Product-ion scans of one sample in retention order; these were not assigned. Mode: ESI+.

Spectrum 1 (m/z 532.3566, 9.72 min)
above 50% of base peak at m/z 532.356.
10-50% at m/z 529.866, 529.814, 494.346, 475.883, 279.202.
below 10% at m/z 530.524, 530.405, 529.232, 514.397, 507.291, 467.247, 455.924, 418.808, 402.011, 395.722, 372.438, 361.099, 317.083, 305.161, 227.955, 166.091.

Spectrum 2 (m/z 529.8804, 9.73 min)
above 50% of base peak at m/z 527.395.
10-50% at m/z 528.270, 527.308, 526.530, 526.333, 526.294, 522.341, 521.865, 521.368, 520.300, 459.207, 397.117, 395.722, 395.236, 383.318, 373.215, 345.818, 342.185, 291.164, 284.290, 254.985, 199.086.

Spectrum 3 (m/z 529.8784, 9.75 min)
above 50% of base peak at m/z 527.394, 526.307, 226.946.
10-50% at m/z 528.309, 521.867, 521.373, 521.145, 515.354, 510.522, 507.280, 430.922, 418.983, 403.289, 395.223, 392.924, 335.054, 329.246, 329.164, 291.232, 243.948, 238.087, 139.071.

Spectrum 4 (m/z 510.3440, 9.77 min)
above 50% of base peak at m/z 510.343, 508.578.
10-50% at m/z 507.325, 499.353.
below 10% at m/z 508.335, 507.807, 479.313, 471.804, 462.337, 434.287, 429.340, 373.214, 344.146, 317.128, 309.987, 304.191, 286.305, 256.311, 232.126, 174.022, 143.063, 125.133.

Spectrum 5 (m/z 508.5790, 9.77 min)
above 50% of base peak at m/z 508.578.
10-50% at m/z 505.347.
below 10% at m/z 506.589, 506.371, 484.258, 478.377, 469.779, 456.718, 377.196, 373.723, 319.258, 316.260, 298.163, 259.101, 256.257, 254.282, 243.109, 232.123, 197.222, 188.114, 177.086, 144.079.

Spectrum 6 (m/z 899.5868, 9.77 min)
above 50% of base peak at m/z 899.584.
below 10% at m/z 897.773, 897.547, 896.469, 895.616, 873.379, 859.482, 745.373, 641.549, 553.285, 492.333, 461.836, 444.252, 345.236, 323.157, 291.231, 241.189, 234.193, 225.111, 177.160, 163.146, 158.968.

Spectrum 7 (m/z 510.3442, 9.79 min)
above 50% of base peak at m/z 510.344, 508.580.
10-50% at m/z 508.329, 507.325, 500.359, 499.852.
below 10% at m/z 508.366, 507.262, 507.221, 492.549, 429.402, 373.722, 359.217, 358.237, 270.317, 254.133, 232.126, 229.053, 214.980, 155.070, 149.997, 119.091.

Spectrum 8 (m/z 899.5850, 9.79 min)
above 50% of base peak at m/z 899.582.
10-50% at m/z 895.613, 689.420, 371.163, 233.186, 227.951.
below 10% at m/z 850.521, 645.225, 635.344, 628.839, 591.735, 534.252, 523.596, 481.543, 469.301, 439.228, 400.248, 389.204, 352.905, 258.189, 226.971, 203.065.

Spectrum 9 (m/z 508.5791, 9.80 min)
above 50% of base peak at m/z 508.582.
below 10% at m/z 499.355, 467.788, 448.440, 446.407, 417.236, 373.213, 351.660, 344.187, 341.324, 329.131, 302.181, 298.119, 272.084, 258.307, 256.318, 256.283, 241.140, 232.135, 210.111, 171.060, 135.111.

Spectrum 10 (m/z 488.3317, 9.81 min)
above 50% of base peak at m/z 488.330.
10-50% at m/z 485.791, 485.289.
below 10% at m/z 483.857, 477.346, 397.831, 383.220, 376.888, 358.192, 259.095, 255.017, 235.111, 226.946, 220.933, 219.117, 212.196, 197.970, 158.961, 133.083, 132.075, 127.875, 92.966.

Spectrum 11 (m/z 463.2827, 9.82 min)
above 50% of base peak at m/z 461.149, 452.247, 428.727, 409.246, 393.208, 391.253, 341.195, 337.178, 329.243, 317.753, 312.298, 292.156, 270.316, 242.287, 226.955, 156.073.
10-50% at m/z 461.347, 394.213.

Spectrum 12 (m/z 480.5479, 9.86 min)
above 50% of base peak at m/z 480.550.
10-50% at m/z 228.271.
below 10% at m/z 441.303, 432.237, 417.977, 355.163, 336.243, 284.327, 280.894, 270.308, 256.301, 247.975, 233.983, 218.997, 217.063, 210.105, 209.192, 187.057, 181.106, 168.805, 155.994, 131.087.

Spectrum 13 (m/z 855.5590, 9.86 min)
above 50% of base peak at m/z 855.555.
10-50% at m/z 226.950.
below 10% at m/z 853.591, 851.600, 736.469, 719.846, 649.368, 615.307, 578.382, 577.281, 556.361, 494.559, 442.309, 435.226, 401.947, 383.244, 379.175, 338.114, 291.239, 251.141, 242.927, 200.952.

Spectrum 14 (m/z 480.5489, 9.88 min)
above 50% of base peak at m/z 480.550.
below 10% at m/z 478.234, 477.360, 477.299, 474.294, 460.448, 441.293, 411.254, 402.278, 400.233, 351.194, 294.279, 279.229, 276.955, 256.298, 254.283, 241.072, 235.920, 203.122, 193.102, 188.106, 175.037.

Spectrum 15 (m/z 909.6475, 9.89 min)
above 50% of base peak at m/z 909.651.
10-50% at m/z 906.578, 362.923, 226.949.
below 10% at m/z 907.482, 906.709, 905.690, 889.607, 841.476, 702.881, 672.903, 634.876, 623.401, 550.639, 541.328, 516.222, 430.914, 288.920, 284.263, 243.942, 200.958, 158.963.

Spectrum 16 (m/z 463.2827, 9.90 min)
above 50% of base peak at m/z 460.337, 452.395, 451.384, 443.280, 422.768, 418.864, 408.405, 342.347, 331.123, 330.248, 244.116, 242.306, 242.285, 240.260, 232.133, 226.955, 210.117.
10-50% at m/z 430.905.

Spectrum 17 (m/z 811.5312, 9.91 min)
above 50% of base peak at m/z 811.534.
10-50% at m/z 808.550.
below 10% at m/z 673.383, 539.297, 441.275, 410.181, 383.177, 379.175, 377.139, 346.799, 315.281, 304.153, 291.106, 289.851, 287.197, 286.108, 268.968, 264.939, 243.945, 226.953, 193.083, 160.080.

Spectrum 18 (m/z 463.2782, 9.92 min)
above 50% of base peak at m/z 463.282, 421.328, 270.311, 232.121, 219.114, 217.071.
10-50% at m/z 461.404, 460.811, 460.448, 460.319, 443.054, 442.237, 394.219, 393.199, 355.189, 343.180, 257.949, 127.145.

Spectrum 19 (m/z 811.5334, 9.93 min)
above 50% of base peak at m/z 811.532.
below 10% at m/z 808.545, 807.526, 796.908, 775.024, 748.688, 747.638, 746.645, 566.794, 519.293, 471.127, 368.233, 341.071, 319.046, 316.923, 313.274, 264.712, 255.018, 240.177, 226.947, 158.959, 127.042.

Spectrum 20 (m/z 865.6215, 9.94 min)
above 50% of base peak at m/z 865.622.
below 10% at m/z 863.601, 861.674, 861.497, 790.543, 679.331, 574.807, 498.448, 482.313, 481.572, 461.299, 431.348, 423.755, 391.371, 385.902, 341.917, 301.217, 265.959, 260.233, 231.000, 226.950, 218.911.

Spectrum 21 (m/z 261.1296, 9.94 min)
above 50% of base peak at m/z 261.129.
10-50% at m/z 259.123, 259.073.
below 10% at m/z 219.103, 208.137, 200.107, 188.060, 180.945, 177.129, 159.084, 144.185.

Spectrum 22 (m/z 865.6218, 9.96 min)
above 50% of base peak at m/z 865.619.
below 10% at m/z 862.700, 861.641, 861.548, 728.786, 723.523, 693.492, 684.318, 666.427, 504.812, 491.252, 399.285, 345.199, 313.259, 268.263, 252.872, 242.985, 239.966, 226.949, 208.176, 161.131, 76.070.

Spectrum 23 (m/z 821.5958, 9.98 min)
above 50% of base peak at m/z 821.596.
10-50% at m/z 592.506.
below 10% at m/z 819.562, 819.505, 819.448, 818.641, 818.194, 817.507, 794.500, 787.405, 728.554, 695.493, 593.514, 591.486, 475.352, 447.294, 437.166, 417.268, 369.160, 341.239, 307.023, 227.150.

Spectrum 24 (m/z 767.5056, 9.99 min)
above 50% of base peak at m/z 767.505.
10-50% at m/z 765.504, 566.886, 522.599, 498.906, 430.908, 226.951.
below 10% at m/z 763.457, 698.043, 692.570, 634.862, 615.345, 571.332, 515.312, 461.263, 455.303, 383.176, 336.188, 320.875, 314.270, 238.898, 181.108.

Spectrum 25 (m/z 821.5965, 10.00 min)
above 50% of base peak at m/z 821.594.
below 10% at m/z 819.509, 818.630, 818.505, 817.633, 817.509, 771.536, 700.123, 591.494, 540.301, 509.313, 500.454, 495.573, 430.909, 362.931, 333.206, 322.064, 280.111, 268.974, 255.121, 244.110, 226.954.

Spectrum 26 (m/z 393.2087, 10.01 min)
above 50% of base peak at m/z 393.208.
below 10% at m/z 391.273, 391.189, 368.955, 362.192, 335.185, 307.142, 267.046, 182.942, 133.116.

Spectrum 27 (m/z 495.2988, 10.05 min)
above 50% of base peak at m/z 495.299.
10-50% at m/z 226.950.
below 10% at m/z 493.550, 493.460, 493.341, 493.302, 493.218, 492.549, 476.412, 463.263, 457.787, 456.847, 453.793, 395.244, 392.289, 364.936, 362.925, 357.285, 304.911, 256.260, 242.295, 205.078.

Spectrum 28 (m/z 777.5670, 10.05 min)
above 50% of base peak at m/z 777.569.
below 10% at m/z 775.387, 774.883, 757.603, 755.785, 751.490, 732.423, 634.563, 510.873, 497.320, 491.328, 413.264, 356.830, 352.396, 318.871, 313.272, 273.189, 265.896, 258.916, 226.949, 173.078, 158.122.

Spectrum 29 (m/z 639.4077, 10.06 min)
above 50% of base peak at m/z 639.407.
10-50% at m/z 617.408, 569.320, 506.850, 411.121, 336.115, 289.130, 177.113, 173.073.
below 10% at m/z 637.430, 637.388, 637.314, 624.421, 559.215, 508.276, 481.400, 410.270, 387.318, 355.264, 347.170, 339.228, 165.125.

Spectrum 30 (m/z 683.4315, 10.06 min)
above 50% of base peak at m/z 683.436.
10-50% at m/z 681.425, 677.890, 614.354, 613.341, 586.302, 489.182, 213.070.
below 10% at m/z 681.579, 667.560, 597.152, 487.308, 418.283, 349.280, 345.128, 327.077, 309.200, 291.157, 281.094, 211.050, 205.095, 195.129.

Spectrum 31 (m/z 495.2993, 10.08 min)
above 50% of base peak at m/z 495.300.
below 10% at m/z 493.555, 493.200, 492.548, 488.821, 475.325, 460.799, 456.324, 452.522, 447.773, 430.916, 362.930, 347.894, 306.132, 296.335, 288.925, 270.309, 226.952, 223.131, 206.120, 158.966, 157.015.

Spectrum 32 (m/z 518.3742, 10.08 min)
above 50% of base peak at m/z 473.316, 361.191.
10-50% at m/z 518.374, 474.318, 451.368, 417.257, 362.194, 306.132, 305.129.
below 10% at m/z 485.303, 419.283, 418.257, 361.250, 342.193, 295.254, 249.067, 195.101, 166.122, 163.111, 147.113, 125.106, 115.860.

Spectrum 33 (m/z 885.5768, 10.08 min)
above 50% of base peak at m/z 495.299.
10-50% at m/z 497.305, 496.303, 414.268, 413.265.
below 10% at m/z 885.573, 883.615, 883.575, 882.558, 816.523, 522.628, 495.574, 495.495, 494.563, 457.264, 417.148, 415.271, 411.480, 410.473, 345.910, 302.144, 226.952.

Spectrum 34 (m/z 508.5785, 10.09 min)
above 50% of base peak at m/z 508.581.
below 10% at m/z 506.549, 506.455, 506.224, 505.449, 505.306, 503.589, 482.291, 464.506, 421.227, 375.938, 363.204, 362.185, 359.297, 321.318, 284.287, 272.808, 259.114, 251.126, 226.952, 138.973, 122.099.

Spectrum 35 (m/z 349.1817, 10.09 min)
above 50% of base peak at m/z 349.182.
10-50% at m/z 313.281.
below 10% at m/z 347.218, 347.182, 347.120, 306.885, 262.270, 246.101, 219.253, 218.176, 215.179, 154.133, 147.062, 133.084.

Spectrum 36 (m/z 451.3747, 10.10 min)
above 50% of base peak at m/z 451.373.
10-50% at m/z 413.264.
below 10% at m/z 449.741, 449.424, 449.222, 449.129, 448.880, 448.758, 433.264, 419.240, 414.323, 393.201, 385.179, 371.663, 363.353, 363.213, 352.318, 301.127, 257.259, 256.261, 228.232, 171.076.

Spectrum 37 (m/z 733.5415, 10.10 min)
above 50% of base peak at m/z 733.542.
below 10% at m/z 731.568, 731.487, 684.904, 667.170, 610.061, 530.479, 427.895, 393.311, 364.180, 346.785, 343.223, 338.298, 336.996, 324.896, 313.274, 254.878, 226.952, 200.958, 199.073, 178.124, 151.147.

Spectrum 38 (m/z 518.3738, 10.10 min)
above 50% of base peak at m/z 518.371, 474.322, 473.316, 452.381, 451.378, 361.191, 305.129.
10-50% at m/z 503.305, 485.314, 475.327, 417.253, 362.191, 318.158, 308.057, 255.195, 249.068, 226.045, 203.111, 176.875, 171.076, 157.122, 104.871.

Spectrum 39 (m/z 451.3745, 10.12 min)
above 50% of base peak at m/z 451.377.
below 10% at m/z 449.243, 430.356, 419.255, 417.403, 413.271, 391.276, 351.156, 329.221, 313.333, 303.137, 268.847, 257.067, 256.261, 228.228, 197.013, 104.051.

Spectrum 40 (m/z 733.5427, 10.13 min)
above 50% of base peak at m/z 733.542.
below 10% at m/z 732.004, 731.588, 729.453, 715.436, 712.814, 670.555, 509.349, 362.952, 326.022, 312.720, 292.224, 262.250, 259.079, 257.090, 241.127, 226.880, 187.144, 173.078, 170.056, 164.928, 158.983.

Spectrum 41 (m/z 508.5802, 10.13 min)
above 50% of base peak at m/z 508.578.
below 10% at m/z 506.555, 505.457, 505.312, 461.153, 448.217, 442.878, 442.836, 441.346, 440.289, 437.230, 432.348, 426.261, 301.203, 273.142, 257.302, 256.295, 251.163, 237.185, 226.946, 222.955, 158.996.

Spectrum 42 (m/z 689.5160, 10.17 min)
above 50% of base peak at m/z 689.516.
below 10% at m/z 687.392, 686.561, 686.420, 648.435, 564.517, 540.833, 519.873, 473.285, 447.375, 436.293, 431.285, 430.922, 362.919, 326.217, 307.156, 271.146, 187.111, 179.107, 162.090, 158.964, 133.097.

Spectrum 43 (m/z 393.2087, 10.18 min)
above 50% of base peak at m/z 393.209.
10-50% at m/z 149.020.
below 10% at m/z 390.356, 390.261, 353.166, 350.188, 347.173, 343.195, 303.161, 226.952, 219.173, 170.987.

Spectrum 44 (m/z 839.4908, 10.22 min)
above 50% of base peak at m/z 839.492.
10-50% at m/z 837.544, 647.372, 634.870, 584.250, 583.252, 566.890, 539.283, 498.915, 430.909, 361.243, 285.133, 270.996, 265.967, 226.950, 158.965.
below 10% at m/z 774.476, 586.228, 382.189, 255.166, 190.047, 129.066.

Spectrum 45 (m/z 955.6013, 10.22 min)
above 50% of base peak at m/z 955.593.
10-50% at m/z 953.094, 660.374, 659.362, 522.595, 494.554, 296.212, 226.950.
below 10% at m/z 951.632, 892.419, 864.827, 797.543, 791.540, 550.642, 480.556, 466.529, 410.855, 408.212, 373.146, 245.225, 147.101, 133.985.

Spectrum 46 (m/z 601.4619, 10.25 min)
above 50% of base peak at m/z 601.466.
below 10% at m/z 599.537, 599.423, 599.319, 598.455, 586.475, 584.472, 562.457, 542.320, 540.893, 535.367, 430.908, 336.955, 323.175, 291.228, 277.137, 265.970, 226.947, 200.955, 158.960, 145.104, 107.053.

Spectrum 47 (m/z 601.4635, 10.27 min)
above 50% of base peak at m/z 601.464.
below 10% at m/z 599.403, 599.337, 598.892, 598.256, 572.499, 557.065, 553.403, 487.255, 419.117, 401.927, 386.688, 385.260, 363.140, 362.954, 359.753, 275.202, 272.137, 226.948, 202.974, 195.137, 128.951.

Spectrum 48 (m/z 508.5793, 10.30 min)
above 50% of base peak at m/z 508.580.
below 10% at m/z 506.548, 506.406, 506.339, 505.228, 482.421, 453.788, 447.867, 443.946, 439.245, 341.978, 327.202, 311.173, 308.886, 284.325, 270.314, 259.117, 256.299, 247.799, 218.981, 155.063, 152.073.

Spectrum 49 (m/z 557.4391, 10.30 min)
above 50% of base peak at m/z 557.436.
below 10% at m/z 555.588, 555.415, 555.383, 554.360, 539.417, 524.781, 508.374, 502.441, 500.537, 493.381, 489.449, 489.333, 420.891, 401.938, 381.328, 377.138, 371.244, 352.922, 305.191, 256.289, 183.042.

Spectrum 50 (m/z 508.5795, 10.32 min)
above 50% of base peak at m/z 508.578.
below 10% at m/z 506.563, 506.349, 505.469, 505.266, 490.837, 471.113, 441.290, 438.238, 361.192, 318.796, 286.185, 284.331, 274.911, 268.709, 256.254, 254.285, 240.790, 215.096, 195.101, 91.980, 55.069.

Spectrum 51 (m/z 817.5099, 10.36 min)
above 50% of base peak at m/z 817.510, 815.511.
10-50% at m/z 813.613, 753.551, 592.498, 591.491, 226.954.
below 10% at m/z 814.517, 812.529, 683.934, 544.356, 484.333, 465.308, 427.289, 352.168, 313.272, 250.882, 243.940, 227.958, 227.018, 204.073, 195.001.

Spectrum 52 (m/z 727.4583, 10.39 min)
above 50% of base peak at m/z 727.459.
10-50% at m/z 723.516, 265.960.
below 10% at m/z 724.458, 698.497, 685.436, 658.379, 641.394, 594.804, 561.245, 555.488, 477.229, 469.228, 457.255, 375.197, 313.270, 309.970, 233.168, 228.956, 189.088, 186.086, 130.158.

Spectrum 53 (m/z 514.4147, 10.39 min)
above 50% of base peak at m/z 514.415.
10-50% at m/z 512.827, 512.410, 512.348, 505.059, 482.325, 452.458, 425.190, 353.267, 348.142, 341.125, 333.111, 323.064, 296.997, 287.153, 259.268, 259.040, 245.115, 243.939, 235.215, 227.955, 226.949.

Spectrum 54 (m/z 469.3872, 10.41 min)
above 50% of base peak at m/z 469.385.
10-50% at m/z 467.538, 466.533, 428.274.
below 10% at m/z 467.358, 467.324, 467.285, 467.253, 451.333, 438.737, 424.449, 405.161, 401.332, 399.273, 375.185, 353.181, 285.190, 283.170, 272.163, 265.965, 185.891.

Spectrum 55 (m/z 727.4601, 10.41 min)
above 50% of base peak at m/z 727.458.
10-50% at m/z 723.449, 704.464, 686.442, 658.381, 657.372, 548.763, 526.821, 523.319, 506.348, 428.339, 406.902, 297.202, 252.872, 183.098.
below 10% at m/z 663.406, 612.846, 325.164, 310.177, 263.040, 215.053, 161.013.

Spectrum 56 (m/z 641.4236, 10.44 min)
above 50% of base peak at m/z 641.419, 639.404.
10-50% at m/z 638.901, 588.375, 473.822, 267.087, 230.040, 159.969.
below 10% at m/z 638.543, 637.938, 636.955, 601.378, 576.334, 571.313, 522.836, 469.417, 337.243, 244.119, 243.948, 218.920, 213.133, 174.995.

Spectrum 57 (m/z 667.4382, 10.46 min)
above 50% of base peak at m/z 667.438.
10-50% at m/z 664.428, 650.433, 283.265, 226.951, 158.962.
below 10% at m/z 665.704, 665.383, 648.718, 647.619, 584.298, 554.541, 464.892, 451.417, 383.274, 362.933, 320.861, 300.191, 295.951, 141.068, 132.987, 109.100.

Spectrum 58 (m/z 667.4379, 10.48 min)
above 50% of base peak at m/z 667.439.
10-50% at m/z 664.443, 226.951.
below 10% at m/z 665.455, 664.396, 653.518, 644.078, 634.406, 566.882, 491.403, 450.179, 430.967, 427.845, 414.347, 378.198, 362.929, 336.922, 311.290, 271.117, 212.109, 199.017, 173.078.

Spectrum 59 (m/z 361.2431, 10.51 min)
above 50% of base peak at m/z 361.244.
10-50% at m/z 226.951, 158.965.
below 10% at m/z 359.280, 359.224, 359.160, 359.105, 297.189, 291.908, 289.225, 165.077, 161.999, 123.983, 122.977, 104.967, 102.951, 90.918, 83.984.

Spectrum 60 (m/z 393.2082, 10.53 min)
above 50% of base peak at m/z 393.206.
below 10% at m/z 391.190, 390.183, 377.344, 362.689, 359.210, 349.179, 327.008, 226.949, 220.158, 175.949, 171.975, 120.982.

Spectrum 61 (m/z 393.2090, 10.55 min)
above 50% of base peak at m/z 393.209.
10-50% at m/z 158.961.
below 10% at m/z 391.351, 390.411, 390.328, 375.301, 221.110, 189.080, 109.100.

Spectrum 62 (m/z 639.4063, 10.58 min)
above 50% of base peak at m/z 639.406.
10-50% at m/z 637.431, 614.745, 610.489, 593.403, 577.004, 569.309, 311.297, 304.984, 303.196, 258.116, 226.948.
below 10% at m/z 637.286, 636.400, 630.678, 570.324, 569.380, 553.282, 379.990, 361.243, 356.342, 284.264.

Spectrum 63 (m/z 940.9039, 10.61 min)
above 50% of base peak at m/z 522.596.
10-50% at m/z 523.597, 226.951.
below 10% at m/z 876.547, 770.851, 704.892, 634.869, 566.889, 542.394, 526.620, 524.594, 522.254, 520.576, 470.245, 430.911, 381.072, 333.947, 329.254, 299.227, 236.055, 211.159, 164.915.

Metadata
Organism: Cyanobacteria
MS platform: maXis
Preparation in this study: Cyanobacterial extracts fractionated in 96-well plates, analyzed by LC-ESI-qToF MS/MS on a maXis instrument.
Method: LC-ESI-qToF MS/MS, maXis
Dataset: Cyanobacteria
